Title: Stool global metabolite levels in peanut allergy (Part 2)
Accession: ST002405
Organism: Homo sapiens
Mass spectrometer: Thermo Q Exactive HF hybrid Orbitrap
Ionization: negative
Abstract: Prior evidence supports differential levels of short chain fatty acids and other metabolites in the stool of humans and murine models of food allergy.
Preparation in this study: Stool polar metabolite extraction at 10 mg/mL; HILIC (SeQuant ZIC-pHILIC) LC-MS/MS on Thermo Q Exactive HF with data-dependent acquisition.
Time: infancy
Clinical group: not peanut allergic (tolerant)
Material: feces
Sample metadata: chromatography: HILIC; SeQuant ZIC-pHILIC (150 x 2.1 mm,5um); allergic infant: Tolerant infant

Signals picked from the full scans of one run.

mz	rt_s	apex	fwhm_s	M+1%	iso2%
267.072	703	5.4e4	16	-	-
288.084	703	5.4e4	13	-	-
96.236	703	5.0e4	10	-	-
145.627	705	2.2e5	11	-	-
146.465	705	2.1e5	11	-	-
331.162	705	2.1e5	13	-	-
409.157	705	1.8e5	12	-	-
101.023	705	1.6e5	21	-	-
121.029	705	1.4e5	22	-	-
131.007	705	1.3e5	20	-	-
228.087	705	1.1e5	11	-	-
222.044	705	1.0e5	13	-	-
337.063	705	8.4e4	10	-	-
96.976	705	7.4e4	22	-	-
315.069	705	7.2e4	16	-	-
235.170	705	6.8e4	7	-	-
145.660	705	6.5e4	18	-	-
146.432	705	5.9e4	14	-	-
179.026	705	5.5e4	8	-	-
273.073	705	5.2e4	15	-	-
107.887	705	4.2e4	18	-	-
110.984	707	2.8e5	16	-	-
274.057	707	1.6e5	15	-	-
287.173	707	1.5e5	15	-	-
579.228	707	1.3e5	13	20	-
129.038	707	1.3e5	13	-	-
202.003	707	1.2e5	20	-	-
146.026	707	1.2e5	8	-	-
146.109	707	1.2e5	8	-	-
146.066	707	8.8e4	13	-	-
166.054	707	8.7e4	21	-	-
146.025	707	8.2e4	15	-	-
347.109	707	7.7e4	8	-	-
217.035	707	7.7e4	12	-	-
257.078	707	7.7e4	10	-	-
398.076	707	7.6e4	10	-	-
193.035	707	7.3e4	13	-	-
433.157	707	7.1e4	6	-	-
348.627	707	7.0e4	12	-	-
331.046	707	6.7e4	10	-	-
228.051	707	6.0e4	12	-	-
302.100	707	6.0e4	13	-	-
100.039	707	5.9e4	6	-	-
249.061	707	5.6e4	8	-	-
135.044	707	5.6e4	21	-	-
213.051	708	3.0e5	12	-	-
162.040	708	2.5e5	13	-	-
287.064	708	2.2e5	50	-	-
166.014	708	1.8e5	13	-	-
286.104	708	1.5e5	16	-	-
202.119	708	1.2e5	16	-	-
488.162	708	1.1e5	15	-	-
316.084	708	9.8e4	10	-	-
171.139	708	9.7e4	42	-	-
332.110	708	7.4e4	8	-	-
111.019	708	7.3e4	30	-	-
245.078	708	7.2e4	29	-	-
111.008	708	6.5e4	16	-	-
205.071	708	6.5e4	26	-	-
91.039	708	5.7e4	23	-	-
348.141	708	5.5e4	13	-	-
172.072	708	5.4e4	20	-	-
300.084	708	5.1e4	13	-	-
175.037	708	4.6e4	11	-	-
186.025	710	1.5e5	18	-	-
252.018	710	1.1e5	13	-	-
224.068	710	7.2e4	8	-	-
92.021	710	5.6e4	23	-	-
259.141	710	5.5e4	15	-	-
121.794	710	4.3e4	13	-	-
174.081	712	1.8e5	8	-	-
131.061	712	1.1e5	16	-	-
116.093	712	7.2e4	18	-	-
374.156	712	7.0e4	20	-	-
103.058	712	6.0e4	15	-	-
160.061	713	2.0e5	16	-	-
95.979	713	9.4e4	28	-	-
516.129	713	6.2e4	11	-	-
805.204	713	4.0e4	8	-	-
204.051	715	3.4e5	21	4	13
203.067	715	9.9e4	14	-	-
174.083	715	9.4e4	19	-	-
115.039	716	8.9e4	8	-	-
266.088	716	7.8e4	17	-	-
90.027	716	5.4e4	16	-	-
283.105	716	4.4e4	11	-	-
301.065	718	1.6e5	11	-	-
181.014	718	1.6e5	16	-	-
143.034	718	1.0e5	13	-	-
115.003	718	8.5e4	9	-	-
312.109	718	6.6e4	17	-	-
159.029	720	3.4e5	23	5	-
280.104	720	3.0e5	18	8	-
144.975	720	2.5e5	33	-	-
121.029	720	1.5e5	9	-	-
264.072	720	1.5e5	14	-	-
157.123	720	1.5e5	12	-	-
87.008	720	1.2e5	20	-	-
299.136	720	1.2e5	13	-	-
565.213	720	9.9e4	12	-	-
388.173	720	8.9e4	13	-	-
193.017	720	8.3e4	13	-	-
239.067	720	7.2e4	13	-	-
133.027	720	6.8e4	9	-	-
71.013	720	6.7e4	13	-	-
442.102	720	5.9e4	15	-	-
91.039	720	5.8e4	12	-	-
172.010	720	5.6e4	10	-	-
264.109	720	5.3e4	14	-	-
264.018	720	5.2e4	17	-	-
131.670	720	4.9e4	12	-	-
147.453	720	4.9e4	17	-	-
434.170	720	4.8e4	6	-	-
114.019	720	4.7e4	6	-	-
146.607	720	4.6e4	15	-	-
74.024	721	3.5e5	6	-	-
218.013	721	2.1e5	12	-	-
287.050	721	1.7e5	12	-	-
254.034	721	1.2e5	13	-	-
146.082	721	9.6e4	6	-	-
87.007	721	9.5e4	27	-	-
227.023	721	8.3e4	15	-	-
216.012	721	7.8e4	14	-	-
114.055	721	5.8e4	13	-	-
118.050	721	5.0e4	18	-	-
304.115	721	4.6e4	9	-	-
402.099	721	4.4e4	21	-	-
303.083	721	4.4e4	12	-	-
187.987	721	4.2e4	12	-	-
297.098	723	1.8e5	15	17	-
308.099	723	1.8e5	19	7	-
116.094	723	8.4e4	16	-	-
319.079	723	7.6e4	12	-	-
201.051	723	6.6e4	14	-	-
307.078	723	4.8e4	12	-	-
225.099	723	4.4e4	7	-	-
237.036	723	4.1e4	12	-	-
147.060	724	3.0e5	14	-	-
229.046	724	1.3e5	12	-	-
304.104	724	7.4e4	20	-	-
111.008	724	7.3e4	13	-	-
98.024	724	6.2e4	26	-	-
116.048	724	5.4e4	7	-	-
164.071	724	4.2e4	11	-	-
148.061	725	1.8e5	15	-	-
224.023	725	1.7e5	14	-	-
474.146	725	1.4e5	16	23	-
253.119	725	1.2e5	15	-	-
115.039	725	6.9e4	11	-	-
232.082	725	6.7e4	13	-	-
218.086	725	6.7e4	15	-	-
100.039	725	6.4e4	8	-	-
85.028	725	6.4e4	15	-	-
146.082	725	6.3e4	5	-	-
134.960	725	5.4e4	12	-	-
148.045	725	5.0e4	11	-	-
290.099	725	5.0e4	18	-	-
89.039	725	4.4e4	18	-	-
195.044	725	4.4e4	14	-	-
620.205	725	4.3e4	13	-	-
111.507	725	4.1e4	7	-	-
86.516	725	4.1e4	12	-	-
101.060	726	1.8e5	36	-	-
129.019	726	1.3e5	11	-	-
335.062	726	5.8e4	14	-	-
91.039	726	5.6e4	10	-	-
111.019	726	5.6e4	15	-	-
103.998	726	5.4e4	7	-	-
353.072	726	5.2e4	14	-	-
96.976	728	5.0e4	9	-	-
236.077	728	4.6e4	20	-	-
191.056	728	4.4e4	11	-	-
246.062	729	2.0e5	14	11	-
291.167	729	5.7e4	10	-	-
108.042	729	5.4e4	11	-	-
495.169	729	5.1e4	9	-	-
80.011	729	4.5e4	17	-	-
223.046	729	4.5e4	15	-	-
94.997	729	4.4e4	31	-	-
234.025	731	2.8e5	14	8	-
111.008	731	2.5e5	9	-	-
176.056	731	2.1e5	12	-	-
229.175	731	1.4e5	20	-	-
262.057	731	8.8e4	12	-	-
207.051	731	8.1e4	37	-	-
516.129	731	6.7e4	11	-	-
189.051	731	6.2e4	12	-	-
108.041	731	5.1e4	13	-	-
123.901	731	5.0e4	18	-	-
259.013	731	4.4e4	9	-	-
263.125	731	4.1e4	12	-	-
211.024	732	1.2e5	9	-	-
196.025	732	1.1e5	12	-	-
74.993	732	1.0e5	27	-	-
339.093	732	9.7e4	19	-	-
200.056	732	5.3e4	18	-	-
90.026	732	4.4e4	6	-	-
247.093	733	3.2e5	15	13	-
117.041	733	1.7e5	5	-	-
162.040	733	5.4e4	8	-	-
135.044	733	4.9e4	20	-	-
130.050	733	4.6e4	7	-	-
89.008	733	4.3e4	26	-	-
232.046	734	9.5e4	11	-	-
182.012	734	8.3e4	14	-	-
171.138	734	6.6e4	13	-	-
325.114	734	5.4e4	28	-	-
317.146	734	5.4e4	13	-	-
304.067	734	5.1e4	10	-	-
166.957	734	4.4e4	17	-	-
253.056	736	8.8e4	13	-	-
112.040	736	7.0e4	8	-	-
230.067	736	4.3e4	11	-	-
487.167	738	3.4e5	28	22	-
349.184	738	2.1e5	10	-	-
257.125	738	1.7e5	15	-	-
174.129	738	1.6e5	13	-	-
257.103	738	1.1e5	11	-	-
166.054	738	9.9e4	54	-	-
95.979	738	8.2e4	40	-	-
96.969	738	7.8e4	26	-	-
175.085	738	7.5e4	7	-	-
111.019	738	6.5e4	11	-	-
114.055	738	6.2e4	18	-	-
90.027	738	6.2e4	29	-	-
258.071	738	5.7e4	14	-	-
150.037	738	5.5e4	15	-	-
214.068	738	5.1e4	7	-	-
157.061	738	4.5e4	6	-	-
193.035	739	1.3e5	18	-	-
117.998	739	9.7e4	12	-	-
117.031	739	9.0e4	15	-	-
516.204	739	7.1e4	16	-	-
344.107	739	7.0e4	10	-	-
243.062	739	6.5e4	13	-	-
292.115	739	6.1e4	11	-	-
115.076	741	1.4e5	38	-	-
175.024	741	1.2e5	9	-	-
176.056	741	9.1e4	7	-	-
302.056	742	1.5e5	11	-	-
112.039	742	1.1e5	10	-	-
337.023	742	9.7e4	11	-	-
107.882	742	5.7e4	10	-	-
117.319	743	2.4e5	9	-	-
146.607	743	2.3e5	14	-	-
147.453	743	2.3e5	14	-	-
267.072	743	2.0e5	12	-	-
139.000	743	1.5e5	14	-	-
357.103	743	9.8e4	11	-	-
251.003	743	9.0e4	16	-	-
116.742	743	6.9e4	8	-	-
235.170	743	6.8e4	11	-	-
184.488	743	6.6e4	13	-	-
96.231	743	6.4e4	13	-	-
146.640	743	4.8e4	12	-	-
334.125	744	2.0e5	15	-	-
116.718	744	1.9e5	15	-	-
124.006	744	1.4e5	5	-	-
322.125	744	9.1e4	12	-	-
102.055	744	7.2e4	17	-	-
169.011	746	2.8e5	14	-	-
128.035	746	1.7e5	32	-	-
203.067	746	1.4e5	30	-	-
128.992	746	9.1e4	15	-	-
133.086	746	8.7e4	11	-	-
74.032	746	7.2e4	4	-	-
317.048	746	7.0e4	5	-	-
143.034	746	7.0e4	26	-	-
166.957	746	6.4e4	41	-	-
119.025	746	5.8e4	12	-	-
107.883	746	5.7e4	7	-	-
121.789	746	5.2e4	9	-	-
489.146	747	1.4e5	21	-	-
221.972	747	1.3e5	14	-	-
505.178	747	1.1e5	8	19	-
171.040	747	8.0e4	11	-	-
114.055	747	7.2e4	25	-	-
223.028	747	6.5e4	10	-	-
371.157	747	6.0e4	9	-	-
131.070	747	5.0e4	16	-	-
130.022	748	1.8e5	8	-	-
190.018	748	1.7e5	19	-	-
342.112	748	6.4e4	14	-	-
448.113	748	4.9e4	16	-	-
96.226	748	4.8e4	12	-	-
96.976	748	4.7e4	6	-	-
121.787	748	4.3e4	18	-	-
335.146	750	1.1e5	22	-	-
260.125	750	1.0e5	19	-	-
221.066	750	6.1e4	23	-	-
129.055	750	6.0e4	12	-	-
260.089	750	6.0e4	47	-	-
189.051	750	5.8e4	13	-	-
112.040	751	1.5e5	12	-	-
87.008	751	8.4e4	6	-	-
217.046	751	7.2e4	13	-	-
91.039	751	6.9e4	11	-	-
331.162	751	4.8e4	7	-	-
113.024	751	4.5e4	12	-	-
89.039	751	4.4e4	8	-	-
166.014	753	3.2e5	25	-	-
274.104	753	1.0e5	14	-	-
253.050	753	9.6e4	11	-	-
131.034	753	7.0e4	11	-	-
235.003	753	5.5e4	14	-	-
244.141	753	5.4e4	18	-	-
96.976	753	4.6e4	12	-	-
216.135	754	2.1e5	15	10	-
242.114	754	6.0e4	18	-	-
111.019	754	4.2e4	22	-	-
647.203	754	4.2e4	29	17	-
296.089	755	1.8e5	15	16	-
115.076	755	1.6e5	15	-	-
218.013	755	1.0e5	11	-	-
256.130	755	8.8e4	16	10	-
171.138	755	7.2e4	33	-	-
489.182	755	6.5e4	14	14	-
134.960	755	5.3e4	24	-	-
266.088	755	4.7e4	8	-	-
93.033	757	2.9e5	11	-	-
173.009	757	1.3e5	15	-	-
102.055	757	5.3e4	34	-	-
230.150	757	4.6e4	16	-	-
133.086	757	4.6e4	8	-	-
164.071	757	4.4e4	10	-	-
124.007	757	4.3e4	7	-	-
129.055	757	4.2e4	16	-	-
118.050	757	4.2e4	8	-	-
167.997	758	3.6e5	12	-	-
268.086	758	2.1e5	15	10	-
419.131	758	1.1e5	14	21	-
332.109	758	6.8e4	17	-	-
101.005	758	5.0e4	18	-	-
132.066	758	4.2e4	16	-	-
144.982	759	2.6e5	7	5	-
74.993	759	1.2e5	11	-	-
133.013	759	4.9e4	9	-	-
94.963	759	4.5e4	15	-	-
204.051	759	4.4e4	17	-	-
190.035	761	1.7e5	13	-	-
319.114	761	1.3e5	17	-	-
172.025	761	1.0e5	33	-	-
115.039	761	5.5e4	10	-	-
92.021	761	4.9e4	19	-	-
284.136	762	4.6e4	15	-	-
90.027	762	4.6e4	26	-	-
275.125	762	4.2e4	14	-	-
160.024	763	8.9e4	14	-	-
179.027	763	8.5e4	18	-	-
170.056	763	5.6e4	21	-	-
487.130	763	5.4e4	14	-	-
112.040	763	4.1e4	10	-	-
175.024	764	2.1e5	10	7	-
232.028	764	1.5e5	13	12	-
166.995	764	9.4e4	17	-	-
300.083	764	4.0e4	22	-	-
144.982	766	2.4e5	6	-	-
74.993	766	1.3e5	11	-	-
166.996	766	9.7e4	8	-	-
94.963	766	4.4e4	6	-	-
102.027	767	6.8e4	10	-	-
91.039	767	5.5e4	20	-	-
118.022	767	4.2e4	9	-	-
246.146	767	4.2e4	15	-	-
87.008	767	4.2e4	5	-	-
103.021	768	1.1e5	5	-	-
102.983	770	1.5e5	6	-	-
405.115	770	1.2e5	15	17	-
233.078	770	9.7e4	37	-	-
95.979	770	6.1e4	25	-	-
259.013	770	5.4e4	21	-	-
360.065	770	5.4e4	19	-	-
273.157	770	4.9e4	16	-	-
179.001	771	1.0e5	11	-	-
161.009	771	5.3e4	13	-	-
178.071	772	1.1e5	18	-	-
113.024	772	5.1e4	21	-	-
239.016	772	4.2e4	14	-	-
247.030	773	8.9e4	16	-	-
103.021	775	3.0e5	8	-	-
115.076	775	1.2e5	44	-	-
96.969	776	1.0e5	47	-	-
98.024	776	5.1e4	46	-	-
102.755	777	4.0e4	16	-	-
119.034	777	4.0e4	14	-	-
425.106	778	6.1e4	15	12	-
132.030	778	5.1e4	5	-	-
91.039	778	5.0e4	14	-	-
115.039	778	4.3e4	18	-	-
148.991	780	8.1e4	13	-	-
71.013	780	5.4e4	28	-	-
301.104	780	4.6e4	15	-	-
103.022	781	2.8e5	6	4	4
516.128	781	8.4e4	37	23	-
163.024	782	3.2e5	19	5	-
101.060	782	1.4e5	57	-	-
103.021	782	1.1e5	11	-	-
335.062	782	7.2e4	45	-	-
132.030	782	6.2e4	13	-	-
131.034	782	6.1e4	14	-	-
